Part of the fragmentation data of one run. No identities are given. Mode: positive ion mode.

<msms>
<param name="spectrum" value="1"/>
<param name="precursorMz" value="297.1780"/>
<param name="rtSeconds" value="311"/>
<mzs>91.0570 94.9784 99.9750 111.9640 115.0501 118.9695 119.0850 120.0879 121.0979 123.1139 133.1019 135.0413 136.9538 139.0816 144.0878 150.9453 153.1245 158.1073 170.1090 173.1345 176.1556 178.0673 184.0317 185.1377 191.1446 192.1512 194.1156 202.1386 209.1423 209.1740 210.1625 214.0466 214.1310 219.1401 220.0339 231.1050</mzs>
<intensities>30.0 30.7 40.7 30.7 33.3 35.3 93.3 38.0 31.3 35.3 100.0 34.0 31.3 35.3 30.7 34.0 32.0 34.7 32.7 52.0 33.3 34.7 30.7 33.3 55.3 78.0 32.7 33.3 37.3 34.7 34.0 31.3 32.7 44.0 32.7 34.7</intensities>
</msms>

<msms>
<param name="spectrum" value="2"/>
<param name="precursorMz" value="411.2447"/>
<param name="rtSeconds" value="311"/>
<mzs>78.0965 91.0536 103.0490 107.0854 119.0867 120.0881 120.9159 123.0680 132.0445 133.1078 135.0813 142.1544 148.0567 149.0988 157.0904 158.1123 159.1074 163.1470 173.1257 175.1453 176.1662 178.9535 187.1144 191.1411 193.1574 198.0732 201.1239 209.1251 219.1314 229.1516 231.0929 251.1365 255.1613 297.1759 333.2097 361.2605</mzs>
<intensities>24.8 28.8 24.2 28.1 100.0 30.1 26.1 36.6 22.2 36.6 37.9 27.4 37.9 58.8 29.4 30.7 26.8 36.6 26.8 28.1 27.4 30.7 39.9 28.8 34.6 30.1 51.6 29.4 34.6 28.8 24.8 31.4 32.0 23.5 30.1 29.4</intensities>
</msms>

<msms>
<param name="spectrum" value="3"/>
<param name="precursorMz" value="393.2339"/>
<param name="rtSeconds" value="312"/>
<mzs>65.9412 93.0736 117.0689 119.0860 125.0632 131.0887 133.1031 134.1062 135.1127 136.0261 139.1145 147.0755 149.0226 151.1092 158.1126 159.1149 161.1002 163.0780 171.1199 173.1286 174.1314 175.1486 176.1528 185.1277 191.1422 201.1249 203.1047 209.1539 212.1233 213.1368 219.1384 221.0151 251.1586 274.1020 298.1786 300.1787</mzs>
<intensities>15.0 16.2 16.7 20.0 12.8 20.5 43.5 17.9 20.0 14.7 13.0 12.6 14.5 13.3 22.2 14.0 14.2 20.8 12.8 29.5 13.3 21.5 19.1 13.0 100.0 29.7 13.3 40.1 15.9 14.5 37.5 13.0 19.6 13.3 12.8 14.5</intensities>
</msms>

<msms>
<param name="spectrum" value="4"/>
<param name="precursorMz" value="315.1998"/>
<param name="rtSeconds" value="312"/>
<mzs>91.0494 98.8933 106.0772 111.9429 119.0876 123.9062 131.0925 133.0596 143.0814 145.1023 147.0824 156.0904 157.1004 161.0994 171.1151 175.1183 175.1454 177.1179 181.0737 183.1122 184.0804 187.1416 189.1290 192.1491 197.0829 203.1369 206.0368 213.0926 227.1079 235.0002 244.1398 251.1681 276.9133 297.1691 297.1931 304.1505</mzs>
<intensities>44.4 45.3 32.5 33.3 72.7 41.9 32.5 38.5 40.2 41.0 41.9 33.3 35.0 100.0 32.5 33.3 32.5 40.2 42.7 44.4 38.5 43.6 62.4 41.0 32.5 53.9 41.9 38.5 43.6 32.5 40.2 32.5 34.2 35.0 34.2 41.9</intensities>
</msms>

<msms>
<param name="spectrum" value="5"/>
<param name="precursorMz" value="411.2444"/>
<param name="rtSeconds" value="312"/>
<mzs>83.0390 91.0589 97.9811 103.0571 104.0657 105.0711 107.0865 115.0534 117.0727 119.0868 129.0745 133.0688 135.0830 171.1281 181.0229 181.0925 184.1046 201.1283 220.0073 223.0942 229.1245 231.9106 239.1556 253.2289 255.1613 263.0777 278.1733 294.2155 301.1451 307.1743 323.2288 341.2210 348.3312 353.1769 360.3004 394.3717</mzs>
<intensities>11.0 16.1 18.8 14.3 8.6 10.7 20.8 16.4 13.1 100.0 8.0 11.6 10.7 13.1 10.7 6.0 10.1 8.9 8.0 8.0 10.1 17.6 10.1 7.7 13.7 9.5 14.3 13.1 9.8 7.4 8.9 10.4 10.7 12.2 10.1 18.5</intensities>
</msms>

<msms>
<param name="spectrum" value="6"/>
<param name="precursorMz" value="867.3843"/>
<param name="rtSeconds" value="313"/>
<mzs>304.2129 323.7591 371.1017 428.4482 437.1795 453.1656 454.1694 455.1755 457.1539 562.1208</mzs>
<intensities>4.9 4.3 4.2 4.2 4.4 100.0 32.5 21.6 4.7 4.6</intensities>
</msms>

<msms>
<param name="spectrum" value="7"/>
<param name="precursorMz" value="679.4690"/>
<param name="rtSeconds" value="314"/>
<mzs>133.9795 226.9545 241.0059 250.9631 262.2519 297.1005 299.9891 314.0704 332.1389 346.1430 353.0721 415.1558 421.1262 424.2278 433.2279 436.8811 437.1906 438.2008 464.8716 485.8204 499.9196 506.8454 519.1517 551.3246 570.1618 576.1082 637.1534 670.7936 675.6737 675.7979 676.0618 676.3671 677.3820 677.4266 677.4410 677.4560</mzs>
<intensities>41.4 41.4 53.7 45.1 36.6 32.9 53.7 57.3 40.2 40.2 43.9 41.4 37.8 51.2 43.9 40.2 100.0 78.1 65.8 39.0 39.0 30.5 39.0 42.7 31.7 37.8 35.4 36.6 36.6 35.4 35.4 25.6 29.3 71.9 52.4 86.6</intensities>
</msms>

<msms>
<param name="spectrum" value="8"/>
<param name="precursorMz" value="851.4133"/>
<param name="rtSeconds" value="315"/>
<mzs>107.9673 135.0320 189.0441 191.0992 245.1109 250.1847 251.1900 256.9702 299.9338 319.9704 364.4146 390.8301 399.0014 411.2271 437.1221 437.1940 438.1967 439.1974 440.5158 445.6773 446.0471 451.9471 456.0904 456.8302 459.1644 489.0365 494.0536 546.6702 626.9056 627.3193 662.8885 670.1592 675.9749 744.6453 773.6086 807.9922</mzs>
<intensities>22.4 19.3 20.8 22.9 21.4 26.6 18.8 20.8 20.8 16.1 16.7 25.5 27.6 15.6 21.9 100.0 19.3 23.4 14.6 17.2 16.7 16.7 17.2 17.2 18.8 16.7 15.1 21.4 19.3 19.3 19.8 16.1 18.8 18.8 16.7 43.2</intensities>
</msms>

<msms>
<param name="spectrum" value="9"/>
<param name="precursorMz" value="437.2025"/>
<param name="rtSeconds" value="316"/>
<mzs>112.9940 118.9456 122.9863 139.0698 150.0029 150.9697 161.1019 190.9563 202.0141 209.0038 220.8672 231.0838 237.1622 264.1181 273.8252 280.2518 280.8018 280.8919 282.2311 299.8615 303.1238 309.0327 313.1962 321.9637 326.0550 329.1241 330.8270 360.8550 364.8691 365.9665 367.3003 378.8830 381.0400 395.2021 410.8642 435.3390</mzs>
<intensities>59.3 100.0 46.9 65.6 61.0 39.0 64.0 51.5 73.5 56.2 75.0 62.5 59.3 61.0 51.5 64.0 46.9 48.4 48.4 70.3 67.2 61.0 78.1 50.0 59.3 48.4 92.2 76.5 53.1 42.2 61.0 45.3 67.2 68.8 46.9 40.6</intensities>
</msms>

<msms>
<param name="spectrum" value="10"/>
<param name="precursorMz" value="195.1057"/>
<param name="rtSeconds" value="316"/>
<mzs>90.1098 95.0482 121.0035 121.0288 121.0670 122.0346 139.0346 149.0623 150.9991 181.0951</mzs>
<intensities>9.8 57.9 25.0 100.0 4.4 42.2 15.2 23.0 15.2 19.1</intensities>
</msms>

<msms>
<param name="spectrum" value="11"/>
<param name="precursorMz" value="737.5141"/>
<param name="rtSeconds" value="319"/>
<mzs>107.9653 158.9518 204.9582 249.1659 254.8657 258.0657 301.1484 346.3688 352.0406 390.9916 402.8073 437.2096 438.1840 442.8165 449.2476 495.1736 496.5786 498.3764 509.7799 522.1943 532.9508 549.8020 550.7965 564.3831 567.2283 601.0459 607.0871 617.0086 653.0409 669.8813 678.3818 682.4728 686.0235 719.7546 732.3087 735.6572</mzs>
<intensities>88.0 52.0 64.0 100.0 60.0 90.0 60.0 54.0 78.0 56.0 72.0 50.0 62.0 62.0 68.0 74.0 74.0 60.0 62.0 92.0 60.0 68.0 76.0 62.0 70.0 66.0 68.0 66.0 54.0 66.0 68.0 78.0 64.0 52.0 76.0 54.0</intensities>
</msms>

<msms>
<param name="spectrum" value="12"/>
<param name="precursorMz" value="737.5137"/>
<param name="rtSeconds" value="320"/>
<mzs>179.1081 214.9066 222.0284 308.8826 319.2130 323.1579 325.1826 329.2003 331.9142 337.0283 339.8036 341.2469 350.0050 410.3282 427.2382 437.2036 439.2141 447.3012 449.8937 452.8494 460.4880 472.1955 506.9891 537.1269 573.9370 576.1611 608.8495 609.8468 615.1715 637.4653 695.9960 705.4583 726.5740 729.9039 733.4140 737.5035</mzs>
<intensities>8.3 4.9 7.5 6.8 7.7 5.4 8.0 6.8 5.7 6.6 8.3 5.4 9.9 6.3 4.9 11.3 9.6 5.4 5.7 5.2 6.8 7.5 5.9 5.9 5.9 6.4 4.7 5.4 5.0 6.4 6.4 7.5 8.7 7.0 6.8 100.0</intensities>
</msms>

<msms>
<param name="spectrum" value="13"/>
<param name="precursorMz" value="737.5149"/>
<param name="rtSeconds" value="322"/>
<mzs>193.0802 241.8103 266.9178 292.9542 321.1648 336.1120 344.1801 370.0333 377.9234 383.8703 407.2139 414.2201 424.0930 437.1956 439.1977 440.8008 474.7770 516.6929 518.0148 539.2512 544.6722 550.6760 592.7563 597.0136 646.8416 651.7305 691.4307 695.6710 707.7019 720.9791 726.8320 730.2540 733.1451 735.1727 735.3148 735.5128</mzs>
<intensities>46.8 39.2 48.1 59.5 41.8 58.2 45.5 37.9 55.7 50.6 54.4 46.8 45.5 100.0 45.5 37.9 31.6 37.9 39.2 49.3 51.9 55.7 32.9 63.2 34.2 51.9 44.3 44.3 46.8 43.0 41.8 39.2 32.9 31.6 50.6 37.9</intensities>
</msms>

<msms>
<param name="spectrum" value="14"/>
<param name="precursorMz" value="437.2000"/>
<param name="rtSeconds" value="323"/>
<mzs>131.9463 134.9467 135.0808 153.0262 178.9058 183.1178 188.9076 194.0604 196.0785 198.0622 204.8930 221.1544 232.9303 237.1502 249.9586 259.0955 268.9762 275.1317 277.1588 286.0459 292.1439 303.1265 304.1128 306.0907 341.8246 342.8483 354.9186 369.8839 376.9721 377.9852 382.9972 387.1527 405.1921 408.1863 428.7906 437.1950</mzs>
<intensities>17.0 21.2 16.2 16.6 21.2 17.4 11.6 22.0 12.4 26.2 12.4 13.1 10.8 15.8 17.4 23.2 15.1 16.2 10.4 14.3 18.5 31.3 14.3 20.5 13.1 12.7 13.9 12.7 11.2 20.8 19.7 12.7 18.5 12.7 12.4 100.0</intensities>
</msms>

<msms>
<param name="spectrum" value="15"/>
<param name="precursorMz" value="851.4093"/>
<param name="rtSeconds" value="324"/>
<mzs>177.0895 204.9842 245.0054 250.1789 325.2401 328.1288 342.8777 359.9570 361.3215 394.8426 405.1817 410.3122 425.0361 427.7692 431.9451 437.1906 438.1960 439.2033 439.4103 455.1905 472.8923 492.8519 557.2715 566.7316 581.7692 618.7262 635.9489 659.7216 670.0831 672.1094 678.7457 706.2041 715.4796 808.0173 809.0140 849.4045</mzs>
<intensities>16.4 16.4 17.7 16.8 15.1 20.2 14.7 17.2 23.5 14.7 24.0 13.9 12.6 12.6 15.6 100.0 32.8 27.3 12.2 16.0 15.1 13.4 14.3 12.2 13.4 14.3 13.9 13.4 15.6 12.2 11.8 15.1 15.1 14.7 26.9 11.8</intensities>
</msms>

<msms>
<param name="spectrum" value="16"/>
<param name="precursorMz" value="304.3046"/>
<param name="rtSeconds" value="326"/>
<mzs>91.0543 92.0816 101.0885 111.8567 116.9764 138.0788 139.0981 142.9362 144.0210 147.0969 160.0050 164.8267 179.9107 189.9264 194.9568 196.9572 211.9639 212.2388 213.2406 215.9582 219.0284 222.9601 224.9599 229.1577 239.9473 244.1088 256.1702 264.8271 266.8097 268.1801 271.0724 285.1006 301.1624 302.2914</mzs>
<intensities>92.3 15.5 15.5 12.4 23.2 15.5 18.9 17.2 14.2 19.3 21.5 13.7 17.6 12.0 37.3 13.7 10.7 100.0 14.2 23.2 12.0 33.5 18.9 13.7 13.3 12.4 15.9 11.2 14.2 11.6 15.0 16.7 19.7 18.9</intensities>
</msms>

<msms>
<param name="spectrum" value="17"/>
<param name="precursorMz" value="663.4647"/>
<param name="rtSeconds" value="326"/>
<mzs>244.9834 251.0457 303.1274 327.0793 339.9722 363.2039 379.9492 383.1389 384.1351 429.2891 437.1935 438.2051 439.1472 439.2027 440.2114 441.1891 495.2633 496.2748 497.3065 497.7238 503.1289 507.8184 521.1082 525.6843 542.1801 550.7688 551.0911 551.3172 551.9886 552.3062 552.3368 553.3397 567.1149 608.3906 609.3994 642.1520</mzs>
<intensities>25.3 27.5 26.4 23.6 23.6 24.7 25.3 20.2 19.1 22.5 19.1 32.0 24.7 34.3 16.3 16.3 95.5 38.8 17.4 23.0 20.2 16.3 16.3 24.2 18.0 22.5 18.5 100.0 16.9 21.9 36.5 20.2 24.2 20.2 18.0 16.3</intensities>
</msms>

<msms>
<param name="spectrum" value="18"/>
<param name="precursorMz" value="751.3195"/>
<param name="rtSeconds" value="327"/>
<mzs>98.9349 107.9653 199.0324 246.9843 274.0790 300.9207 304.1262 306.8151 321.1716 327.9338 331.2726 337.1085 348.6842 397.1949 409.3207 434.0735 437.1934 438.1592 438.1884 452.9339 464.0695 542.2311 553.7903 561.4699 574.1418 578.9925 602.7455 621.6848 661.4756 683.1182 684.6744 684.7317 685.4558 711.3751 725.0723 730.0542</mzs>
<intensities>28.8 26.9 28.8 25.0 23.8 23.1 18.1 20.0 30.6 27.5 15.6 24.4 21.9 21.9 21.3 17.5 100.0 26.9 27.5 25.0 20.6 17.5 33.1 25.6 11.9 13.7 13.1 19.4 21.9 17.5 21.3 14.4 15.6 15.6 23.8 14.4</intensities>
</msms>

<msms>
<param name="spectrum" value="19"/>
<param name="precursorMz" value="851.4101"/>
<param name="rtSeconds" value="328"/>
<mzs>133.0665 153.1910 168.0774 172.9032 193.0827 243.0930 255.0787 275.0420 287.1272 289.1780 304.1192 344.8815 368.9807 398.0005 417.8285 424.9004 433.2084 436.6773 437.1905 437.2831 438.0675 438.1905 439.2148 440.9006 460.1078 471.9488 518.0776 540.9666 623.2488 636.9475 667.6787 675.9843 685.3945 686.8999 782.3916 807.9929</mzs>
<intensities>10.2 10.0 7.9 10.2 10.2 9.8 8.6 8.3 10.9 11.2 10.2 8.1 7.9 10.0 9.5 8.3 9.0 13.3 100.0 10.2 13.3 56.9 22.9 7.9 7.9 8.6 9.5 9.5 12.9 9.5 9.5 10.5 9.3 8.3 9.8 17.4</intensities>
</msms>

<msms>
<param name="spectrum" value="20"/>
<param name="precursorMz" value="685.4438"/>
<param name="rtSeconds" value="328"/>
<mzs>105.0609 107.9632 119.0867 128.9909 202.0679 252.0300 269.1490 296.2263 297.1931 332.9737 350.9139 355.0833 382.0821 385.1460 385.7321 386.7100 425.1260 437.1864 437.3222 438.1888 453.1584 458.4869 555.9703 570.8797 575.3585 585.8803 593.0270 665.2843 675.4152</mzs>
<intensities>73.6 79.2 62.3 56.6 32.1 67.9 41.5 71.7 66.0 50.9 77.4 35.8 75.5 52.8 47.2 100.0 41.5 50.9 73.6 77.4 49.1 92.5 54.7 26.4 56.6 71.7 35.8 60.4 47.2</intensities>
</msms>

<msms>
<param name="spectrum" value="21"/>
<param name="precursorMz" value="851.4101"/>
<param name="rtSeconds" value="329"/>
<mzs>114.9425 191.0664 200.1064 232.0894 275.0915 280.0254 323.1542 323.1792 329.9806 343.8105 398.9421 421.1344 434.2228 437.0684 437.1946 439.1758 447.1031 523.5234 535.0759 549.0978 562.0170 570.0573 574.0082 576.0509 644.5599 652.0549 660.2732 670.2886 676.9626 711.7360 756.9160 807.5308 807.9937 809.0056 809.2227 809.3246</mzs>
<intensities>35.5 32.2 31.6 29.6 21.7 23.7 20.4 19.1 22.4 23.7 23.7 22.4 23.7 21.1 100.0 26.3 35.5 22.4 20.4 28.3 29.0 25.7 22.4 21.1 36.2 21.1 21.1 27.6 28.3 23.7 27.0 24.3 51.3 25.0 25.7 25.0</intensities>
</msms>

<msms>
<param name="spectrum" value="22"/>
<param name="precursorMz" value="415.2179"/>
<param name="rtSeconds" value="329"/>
<mzs>51.9535 74.0898 80.0254 103.0591 105.0733 107.0872 113.0618 117.0668 119.0498 119.0817 121.1371 133.0649 134.0694 156.0992 159.0949 184.1101 195.0652 197.1053 218.0397 226.0828 248.9367 259.0356 263.1132 266.8942 287.0294 296.0585 301.0518 306.0486 317.0580 340.1520 349.8633 352.1379 359.1264 371.2551 399.2801 413.2884</mzs>
<intensities>13.2 13.2 10.2 13.2 13.0 20.4 9.2 12.2 7.7 23.4 13.7 100.0 10.5 9.0 10.2 14.2 11.5 13.2 12.0 9.2 9.5 10.0 9.2 9.0 12.5 10.2 10.0 8.5 8.0 8.7 12.0 8.2 12.7 9.2 8.7 9.2</intensities>
</msms>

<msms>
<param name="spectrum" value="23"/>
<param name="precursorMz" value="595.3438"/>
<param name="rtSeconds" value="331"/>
<mzs>110.1184 158.9694 173.0968 184.1721 206.0425 215.0815 219.1402 262.1036 289.0696 305.1300 315.2036 317.1443 319.7534 323.1606 324.1602 335.1534 336.1581 353.1670 365.0685 369.2789 386.0018 408.8093 443.6840 458.9642 483.2093 511.2415 533.5070 564.9177 575.4156 587.5193 590.9398 593.3904</mzs>
<intensities>21.2 22.6 28.5 34.3 46.0 27.0 22.6 21.2 30.7 26.3 25.5 89.1 16.8 100.0 16.8 51.1 29.2 33.6 33.6 7.3 8.8 15.3 16.8 8.0 35.8 18.2 8.0 20.4 5.1 21.2 14.6 19.0</intensities>
</msms>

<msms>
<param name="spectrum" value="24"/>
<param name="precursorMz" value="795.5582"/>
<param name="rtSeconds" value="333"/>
<mzs>130.9604 145.1433 244.9708 250.1723 251.0924 257.0118 299.9167 366.9915 371.8612 392.3152 399.6858 414.2641 437.1807 441.8539 453.3024 454.8376 466.8992 503.2493 530.7845 556.0782 563.3908 567.9540 606.7980 607.4110 630.6791 633.7869 640.2770 657.3153 661.4294 668.0386 669.1708 681.0596 702.6536 738.3104 793.4587 795.5463</mzs>
<intensities>12.8 6.7 11.3 10.4 8.4 6.7 9.0 8.4 11.0 9.6 7.8 7.8 7.8 10.7 7.0 9.6 16.8 14.8 10.4 8.7 11.6 11.9 11.0 10.7 9.3 7.0 9.6 11.3 8.1 6.7 6.7 7.5 9.0 10.7 7.5 100.0</intensities>
</msms>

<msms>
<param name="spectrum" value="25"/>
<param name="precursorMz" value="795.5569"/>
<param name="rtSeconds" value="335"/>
<mzs>148.1828 236.9172 261.9137 276.2382 302.1476 368.8814 377.1921 405.1597 406.2863 416.0648 424.8266 437.1517 443.2483 449.0454 489.7811 510.2252 514.7579 517.8014 523.2003 528.8194 534.8228 573.2981 589.1609 600.8414 605.3283 607.5682 647.1902 675.4929 697.6087 710.9877 757.8802 780.0887 788.6281 792.3549 792.4221 793.6944</mzs>
<intensities>80.0 76.3 38.2 78.2 70.9 30.9 61.8 50.9 56.3 50.9 100.0 40.0 72.7 70.9 50.9 60.0 61.8 92.7 52.7 36.4 36.4 70.9 49.1 70.9 56.3 56.3 38.2 30.9 69.1 69.1 38.2 80.0 41.8 43.6 50.9 56.3</intensities>
</msms>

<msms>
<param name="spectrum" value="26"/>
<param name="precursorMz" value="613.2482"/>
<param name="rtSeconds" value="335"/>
<mzs>78.0138 125.0632 133.0273 139.0770 147.0450 160.0276 175.0190 180.1003 189.0910 190.0938 260.2767 277.1784 299.0833 310.2376 311.1217 319.1382 351.1414 365.9705 368.0523 375.2156 378.7747 391.1414 412.1362 414.2764 423.8631 427.2956 436.1036 474.7809 484.3214 495.1474 502.0045 521.0855 527.2507 568.4334 579.0836 583.9791</mzs>
<intensities>14.6 22.9 24.0 22.9 19.8 28.6 21.4 31.8 100.0 19.8 24.5 21.4 18.8 4.7 16.7 19.8 17.2 12.0 33.9 14.1 26.0 11.5 15.6 18.2 10.4 22.9 6.2 9.9 6.8 16.7 17.2 16.1 16.7 15.6 4.7 12.0</intensities>
</msms>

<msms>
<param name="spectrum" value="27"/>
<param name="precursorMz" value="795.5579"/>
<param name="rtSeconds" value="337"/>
<mzs>107.9675 159.9271 273.1706 276.1557 280.0290 299.1937 311.1149 347.1699 358.9872 371.9192 372.9793 432.8515 437.2019 450.1599 474.8116 481.9594 499.1372 506.6175 513.8917 516.7244 536.0436 554.1234 566.1395 592.6689 606.1419 608.0937 613.0066 635.1913 663.0896 666.7283 687.4275 689.9764 711.2695 743.2678 789.4058 793.8969</mzs>
<intensities>87.7 57.9 64.9 80.7 50.9 59.7 63.2 61.4 61.4 52.7 33.3 57.9 91.2 56.2 100.0 70.2 89.5 52.7 19.3 80.7 52.7 63.2 47.4 38.6 73.7 63.2 93.0 43.9 43.9 31.6 50.9 38.6 66.7 43.9 31.6 22.8</intensities>
</msms>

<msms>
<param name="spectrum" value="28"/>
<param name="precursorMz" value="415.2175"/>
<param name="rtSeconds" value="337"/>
<mzs>75.0023 78.8989 85.8667 91.0533 96.8830 103.0543 105.0688 107.0854 108.0895 119.0864 120.0880 123.0748 131.0720 132.8830 133.0650 134.0687 145.0524 149.1341 201.0001 206.0570 209.1253 211.0668 217.0624 241.0525 243.0497 251.0012 267.8839 267.9164 283.2656 287.0370 296.2164 306.0524 314.8331 340.1523 340.3175 345.7251</mzs>
<intensities>15.2 8.4 9.8 8.4 12.4 14.6 12.4 16.9 10.1 40.5 16.0 11.0 9.3 11.2 100.0 13.5 10.4 14.6 8.7 11.8 11.0 9.3 12.6 8.4 15.7 12.6 8.4 14.6 10.7 9.3 9.8 11.5 14.6 9.6 8.7 9.0</intensities>
</msms>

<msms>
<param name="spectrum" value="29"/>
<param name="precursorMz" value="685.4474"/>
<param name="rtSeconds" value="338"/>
<mzs>134.9998 248.8773 255.9284 270.0218 301.1285 326.1561 334.0208 385.7950 391.2716 392.9427 393.8150 400.3191 401.0920 419.1562 423.2081 433.9619 436.8192 446.0059 450.8781 454.2823 457.1459 459.7753 473.7886 512.4579 528.8839 561.0696 561.6967 576.3238 598.3077 615.1520 624.5021 636.3405 682.5154</mzs>
<intensities>47.1 19.6 47.1 21.6 64.7 88.3 88.3 31.4 70.6 64.7 49.0 35.3 86.3 68.6 60.8 25.5 100.0 17.6 78.5 53.0 88.3 80.4 68.6 56.9 62.8 58.9 43.2 39.2 39.2 54.9 49.0 66.7 51.0</intensities>
</msms>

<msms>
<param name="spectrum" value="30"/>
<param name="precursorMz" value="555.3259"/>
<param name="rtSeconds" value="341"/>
<mzs>119.9505 145.0546 154.9648 173.1414 177.0258 184.1046 225.9332 233.0948 234.0857 243.1239 252.1121 287.1845 289.1561 290.1599 291.2529 293.1956 301.7152 307.2021 309.1762 313.1751 325.1680 326.1018 337.0465 340.3134 362.1122 407.4945 410.1867 417.2834 428.8231 463.3279 467.2218 476.0479 491.0547 551.3666 552.3766</mzs>
<intensities>14.9 11.2 6.4 16.5 20.9 17.7 13.3 26.9 4.0 15.7 13.7 15.3 100.0 11.6 10.4 8.4 12.9 16.5 16.1 15.7 11.2 12.5 18.1 10.0 9.2 14.1 8.0 13.7 12.9 15.3 14.9 13.7 18.5 16.5 8.4</intensities>
</msms>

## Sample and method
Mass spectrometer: maXis
Dose: 10 µM
Run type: standard
Extract: methanol
Title: NIH Pharmacologically Active Library
